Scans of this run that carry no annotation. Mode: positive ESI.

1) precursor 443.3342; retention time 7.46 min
│ peak_mz │ Relative intensity │
│ 394.896 │ 3 │
│ 443.336 │ 100 │

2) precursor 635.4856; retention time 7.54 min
│ peak_mz │ Relative intensity │
│ 229.740 │ 4 │
│ 341.298 │ 4 │
│ 550.793 │ 7 │
│ 635.488 │ 100 │

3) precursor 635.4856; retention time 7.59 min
│ peak_mz │ Relative intensity │
│ 69.068 │ 18 │
│ 82.073 │ 25 │
│ 82.113 │ 2 │
│ 95.083 │ 24 │
│ 95.113 │ 2 │
│ 95.130 │ 2 │
│ 103.074 │ 25 │
│ 103.105 │ 2 │
│ 173.131 │ 7 │
│ 173.155 │ 2 │
│ 280.180 │ 2 │
│ 313.278 │ 5 │
│ 323.219 │ 14 │
│ 379.242 │ 4 │
│ 379.666 │ 1 │
│ 498.777 │ 2 │
│ 559.381 │ 26 │
│ 635.482 │ 100 │

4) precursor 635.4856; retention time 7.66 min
│ peak_mz │ Relative intensity │
│ 109.101 │ 31 │
│ 133.084 │ 22 │
│ 255.231 │ 14 │
│ 313.269 │ 30 │
│ 313.694 │ 4 │
│ 323.219 │ 100 │
│ 323.308 │ 8 │
│ 353.235 │ 43 │
│ 357.265 │ 9 │
│ 379.242 │ 13 │
│ 431.984 │ 7 │
│ 514.970 │ 11 │
│ 547.901 │ 9 │
│ 563.382 │ 4 │
│ 604.272 │ 6 │
│ 635.486 │ 76 │

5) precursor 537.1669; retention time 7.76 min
│ peak_mz │ Relative intensity │
│ 102.088 │ 4 │
│ 147.063 │ 5 │
│ 207.029 │ 7 │
│ 222.089 │ 3 │
│ 281.050 │ 55 │
│ 281.103 │ 2 │
│ 282.051 │ 36 │
│ 283.049 │ 3 │
│ 297.082 │ 4 │
│ 326.961 │ 4 │
│ 416.039 │ 9 │
│ 417.033 │ 7 │
│ 504.110 │ 56 │
│ 504.218 │ 2 │
│ 504.582 │ 2 │
│ 504.832 │ 3 │
│ 505.114 │ 8 │
│ 507.866 │ 2 │
│ 520.135 │ 32 │
│ 521.142 │ 3 │
│ 522.248 │ 3 │
│ 537.166 │ 100 │

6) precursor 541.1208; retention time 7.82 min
│ peak_mz │ Relative intensity │
│ 45.032 │ 7 │
│ 71.083 │ 1 │
│ 89.114 │ 1 │
│ 137.149 │ 1 │
│ 282.042 │ 2 │
│ 284.179 │ 10 │
│ 304.823 │ 4 │
│ 541.120 │ 100 │

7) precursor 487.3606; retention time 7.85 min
│ peak_mz │ Relative intensity │
│ 101.070 │ 11 │
│ 101.098 │ 1 │
│ 101.126 │ 1 │
│ 305.155 │ 5 │
│ 363.085 │ 1 │
│ 429.320 │ 11 │
│ 487.362 │ 100 │

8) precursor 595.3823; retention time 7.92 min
│ peak_mz │ Relative intensity │
│ 67.054 │ 81 │
│ 67.070 │ 12 │
│ 67.093 │ 6 │
│ 96.079 │ 44 │
│ 127.072 │ 82 │
│ 127.125 │ 4 │
│ 138.028 │ 67 │
│ 377.226 │ 5 │
│ 405.261 │ 100 │
│ 405.691 │ 7 │
│ 408.305 │ 5 │
│ 461.324 │ 23 │
│ 461.404 │ 3 │
│ 462.325 │ 9 │
│ 489.318 │ 15 │

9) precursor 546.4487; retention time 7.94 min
│ peak_mz │ Relative intensity │
│ 324.289 │ 10 │
│ 324.358 │ 1 │
│ 352.866 │ 1 │
│ 542.964 │ 1 │
│ 543.400 │ 1 │
│ 543.619 │ 1 │
│ 543.738 │ 1 │
│ 546.448 │ 100 │

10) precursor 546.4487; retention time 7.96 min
│ peak_mz │ Relative intensity │
│ 324.289 │ 11 │
│ 543.586 │ 1 │
│ 546.451 │ 100 │

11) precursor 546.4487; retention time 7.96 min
│ peak_mz │ Relative intensity │
│ 69.071 │ 17 │
│ 168.139 │ 5 │
│ 323.058 │ 3 │
│ 324.290 │ 100 │
│ 324.920 │ 7 │
│ 381.068 │ 4 │
│ 496.281 │ 3 │
│ 546.450 │ 19 │

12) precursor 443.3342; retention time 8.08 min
│ peak_mz │ Relative intensity │
│ 346.781 │ 2 │
│ 443.333 │ 100 │

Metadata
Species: Thapsia garganica
Preparation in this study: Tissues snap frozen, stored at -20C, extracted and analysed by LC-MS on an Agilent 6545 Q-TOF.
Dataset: Thapsia Chemical Defense
MassIVE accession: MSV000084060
